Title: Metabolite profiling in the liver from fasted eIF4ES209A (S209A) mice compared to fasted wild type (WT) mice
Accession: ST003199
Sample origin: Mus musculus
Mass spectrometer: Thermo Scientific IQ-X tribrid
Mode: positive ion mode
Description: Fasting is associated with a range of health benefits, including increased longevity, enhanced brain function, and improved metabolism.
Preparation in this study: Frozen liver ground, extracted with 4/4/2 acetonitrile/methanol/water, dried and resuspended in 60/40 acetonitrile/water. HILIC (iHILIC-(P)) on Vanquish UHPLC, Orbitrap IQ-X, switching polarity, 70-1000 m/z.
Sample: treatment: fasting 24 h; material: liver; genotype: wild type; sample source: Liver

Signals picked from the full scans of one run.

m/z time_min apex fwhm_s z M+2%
939.851 13.16 3.5e4 13 - -
95.060 13.21 4.0e5 75 - -
208.170 13.21 1.9e5 353 - -
202.180 13.21 1.4e5 254 - -
142.948 13.21 6.3e4 42 - -
110.060 13.21 3.9e4 136 - -
97.076 13.21 3.8e4 161 - -
284.134 13.21 3.3e4 77 - -
216.067 13.21 2.5e4 39 - -
109.076 13.24 5.0e4 241 - -
102.055 13.24 4.6e4 87 - -
105.066 13.24 3.9e4 42 - -
159.113 13.24 3.3e4 87 - -
72.081 13.26 9.9e4 83 - -
172.153 13.26 8.6e4 252 - -
212.107 13.26 4.5e4 9 - -
146.165 13.29 1.6e5 30 - -
421.174 13.29 4.9e4 35 - -
839.475 13.29 3.7e4 22 - -
180.904 13.29 3.3e4 20 - -
120.972 13.29 2.9e4 41 - -
96.044 13.32 6.7e4 91 - -
228.232 13.32 5.9e4 91 - -
203.223 13.32 3.7e4 24 - -
101.060 13.32 3.5e4 87 - -
232.041 13.32 3.0e4 19 - -
128.082 13.34 3.9e4 49 - -
186.944 13.37 3.0e4 39 - -
103.087 13.40 5.7e4 17 - -
164.930 13.40 5.2e4 36 - -
85.076 13.40 4.1e4 16 - -
372.320 13.42 6.0e4 80 - -
226.905 13.42 3.5e4 11 - -
202.922 13.42 3.5e4 13 - -
212.106 13.42 3.2e4 11 - -
226.937 13.42 2.4e4 20 - -
234.918 13.45 1.8e5 9 - -
168.946 13.45 1.6e5 9 - -
274.910 13.45 1.4e5 8 - -
295.999 13.45 1.0e5 9 - -
279.159 13.45 9.4e4 83 - -
340.882 13.45 6.1e4 8 - -
158.154 13.45 5.7e4 244 - -
396.849 13.45 5.2e4 9 - -
186.912 13.45 4.9e4 14 - -
190.876 13.45 4.7e4 8 - -
297.997 13.45 4.4e4 8 - -
124.904 13.45 3.7e4 9 - -
120.056 13.45 3.5e4 96 - -
160.181 13.45 3.4e4 27 - -
208.939 13.45 2.9e4 9 - -
230.868 13.45 2.8e4 6 - -
91.095 13.45 2.6e4 83 - -
266.897 13.45 2.6e4 8 - -
356.856 13.47 6.2e4 9 - -
179.064 13.47 3.0e4 94 - -
206.850 13.50 2.9e4 9 - -
131.086 13.50 2.8e4 85 - -
78.956 13.55 4.2e5 5 - -
232.842 13.63 2.3e5 14 - -
234.840 13.63 6.3e4 14 - -
160.909 13.63 5.5e4 16 - -
160.893 13.63 5.2e4 10 - -
276.832 13.63 4.4e4 14 - -
370.755 13.63 3.3e4 13 - -
176.885 13.63 2.5e4 13 - -
94.933 13.63 2.5e4 14 - -
354.781 13.66 1.8e5 11 - -
314.788 13.66 1.4e5 13 - -
420.753 13.66 1.3e5 13 - -
460.745 13.66 1.1e5 13 - -
382.797 13.66 1.0e5 13 - -
542.691 13.66 7.5e4 11 - -
356.779 13.66 6.0e4 13 - -
476.719 13.66 5.2e4 13 - -
316.786 13.66 5.1e4 13 - -
260.858 13.66 4.6e4 16 - -
422.751 13.66 4.5e4 13 - -
482.753 13.66 4.2e4 13 - -
164.898 13.66 3.9e4 16 - -
520.709 13.66 3.5e4 11 - -
558.665 13.66 3.1e4 11 - -
544.689 13.66 3.1e4 13 - -
388.805 13.69 2.8e5 13 1 21
404.779 13.69 2.5e5 13 1 27
372.831 13.69 1.7e5 11 - -
444.771 13.69 1.6e5 13 - -
240.887 13.69 1.4e5 14 - -
428.797 13.69 1.4e5 11 - -
224.913 13.69 1.4e5 13 - -
80.954 13.69 1.1e5 16 - -
510.743 13.69 1.1e5 11 - -
526.717 13.69 1.0e5 13 - -
366.823 13.69 8.4e4 13 - -
466.779 13.69 5.6e4 13 - -
350.849 13.69 5.3e4 13 - -
566.709 13.69 5.1e4 13 - -
180.872 13.69 5.1e4 14 - -
398.771 13.69 5.1e4 14 - -
446.769 13.69 4.9e4 13 - -
